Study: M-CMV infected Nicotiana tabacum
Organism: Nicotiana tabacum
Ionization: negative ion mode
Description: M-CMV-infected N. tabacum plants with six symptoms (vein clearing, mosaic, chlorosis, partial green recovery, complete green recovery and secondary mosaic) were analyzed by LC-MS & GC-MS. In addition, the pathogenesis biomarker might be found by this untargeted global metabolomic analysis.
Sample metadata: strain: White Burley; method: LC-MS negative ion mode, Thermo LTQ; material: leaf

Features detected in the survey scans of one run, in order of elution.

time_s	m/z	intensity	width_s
373	643.4	3.9e3	2
373	349.5	3.5e3	3
373	397.7	3.5e3	3
373	387.0	3.1e3	4
373	857.7	3.1e3	3
373	610.8	3.0e3	3
373	321.5	3.0e3	3
373	393.9	2.2e3	3
373	429.1	2.2e3	5
373	606.9	1.8e3	4
373	598.7	1.4e3	4
373	945.5	1.3e3	5
373	217.1	1.2e3	6
373	880.7	1.0e3	2
374	775.6	9.1e3	3
374	167.1	8.1e3	3
374	391.9	6.9e3	3
374	327.1	6.7e3	3
374	643.1	6.0e3	3
374	937.5	5.7e3	6
374	890.4	5.4e3	3
374	389.2	5.4e3	3
374	935.5	4.5e3	6
374	366.6	3.7e3	4
374	859.4	3.5e3	8
374	381.5	3.5e3	3
374	505.4	3.4e3	6
374	609.4	3.1e3	6
374	795.7	2.8e3	9
374	893.5	2.6e3	6
374	623.9	2.4e3	3
374	503.5	1.9e3	4
374	905.4	1.7e3	6
374	652.9	1.7e3	5
374	193.0	1.6e3	26
374	154.2	1.5e3	11
374	736.6	1.5e3	5
374	491.5	1.5e3	4
374	678.4	1.1e3	4
374	754.4	4.7e3	5
